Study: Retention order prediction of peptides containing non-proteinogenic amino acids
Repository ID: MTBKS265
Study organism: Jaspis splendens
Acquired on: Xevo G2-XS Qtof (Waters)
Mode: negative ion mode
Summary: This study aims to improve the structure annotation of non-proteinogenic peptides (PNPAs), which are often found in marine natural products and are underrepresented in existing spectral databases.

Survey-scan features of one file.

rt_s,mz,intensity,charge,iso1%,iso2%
804,190.938,4.0e2,-,-,-
804,125.873,2.7e2,-,-,-
804,231.928,2.7e2,-,-,-
805,215.868,3.0e2,-,-,-
805,187.942,4.0e2,-,-,-
805,136.905,3.1e2,-,-,-
805,136.913,2.8e2,-,-,-
806,195.817,2.8e2,-,-,-
807,207.836,3.1e2,-,-,-
807,217.859,3.8e2,-,-,-
807,101.943,4.4e2,-,-,-
807,180.901,4.4e2,-,-,-
807,137.009,2.8e2,-,-,-
807,217.863,4.9e2,-,-,-
807,263.868,4.6e2,-,-,-
808,187.940,2.7e2,-,-,-
808,352.856,5.7e2,-,-,-
808,297.829,2.7e2,-,-,-
808,101.940,6.0e2,-,-,-
808,205.844,2.8e2,-,-,-
808,116.931,5.1e2,-,-,-
809,187.943,4.7e2,-,-,-
809,263.864,3.7e2,-,-,-
809,336.863,3.3e2,-,-,-
809,453.789,2.9e2,-,-,-
809,101.943,4.7e2,-,-,-
810,262.870,3.4e2,-,-,-
810,352.851,4.2e2,-,-,-
810,352.865,3.2e2,-,-,-
811,231.929,3.3e2,-,-,-
812,225.898,4.0e2,-,-,-
812,136.911,2.9e2,-,-,-
812,217.865,4.0e2,-,-,-
812,207.836,3.7e2,-,-,-
812,125.874,3.6e2,-,-,-
813,190.931,4.2e2,-,-,-
813,336.860,3.6e2,-,-,-
813,263.869,2.7e2,-,-,-
814,453.787,3.5e2,-,-,-
814,362.881,3.1e2,-,-,-
814,145.928,6.6e2,-,-,-
814,239.908,2.8e2,-,-,-
814,352.854,4.8e2,-,-,-
814,205.841,3.5e2,-,-,-
815,197.806,3.0e2,-,-,-
815,231.929,3.7e2,-,-,-
815,207.836,3.2e2,-,-,-
815,145.930,6.2e2,-,-,-
815,190.927,4.9e2,-,-,-
815,303.866,3.2e2,-,-,-
815,136.910,3.0e2,-,-,-
816,195.812,2.7e2,-,-,-
816,307.862,6.1e2,-,-,-
816,127.869,3.4e2,-,-,-
816,91.004,5.1e2,-,-,-
816,263.867,3.9e2,-,-,-
816,207.933,4.0e2,-,-,-
816,207.839,3.9e2,-,-,-
817,145.945,2.9e2,-,-,-
817,187.940,5.5e2,-,-,-
817,190.929,3.6e2,-,-,-
817,125.872,3.2e2,-,-,-
817,116.928,4.3e2,-,-,-
817,231.932,3.0e2,-,-,-
818,190.926,4.4e2,-,-,-
818,91.008,3.3e2,-,-,-
818,207.928,2.8e2,-,-,-
818,235.924,3.7e2,-,-,-
818,215.875,2.7e2,-,-,-
818,231.935,3.0e2,-,-,-
818,101.942,3.9e2,-,-,-
819,116.932,3.9e2,-,-,-
819,207.835,2.8e2,-,-,-
819,263.867,3.1e2,-,-,-
819,137.011,3.1e2,-,-,-
820,235.926,6.0e2,-,-,-
820,336.858,4.7e2,-,-,-
820,453.790,3.0e2,-,-,-
820,190.936,3.8e2,-,-,-
820,217.861,3.5e2,-,-,-
820,101.940,4.4e2,-,-,-
820,116.928,2.8e2,-,-,-
820,125.873,4.0e2,-,-,-
821,190.928,5.3e2,-,-,-
821,207.929,3.7e2,-,-,-
821,336.860,2.9e2,-,-,-
821,91.004,6.1e2,-,-,-
821,102.955,5.4e2,-,-,-
821,137.011,2.8e2,-,-,-
821,197.811,3.5e2,-,-,-
821,231.931,5.5e2,-,-,-
822,336.861,2.6e2,-,-,-
822,352.856,2.7e2,-,-,-
822,190.930,4.6e2,-,-,-
822,195.811,3.3e2,-,-,-
822,136.910,3.2e2,-,-,-
822,91.010,2.6e2,-,-,-
823,190.927,3.4e2,-,-,-
823,307.851,4.9e2,-,-,-
823,136.910,2.7e2,-,-,-
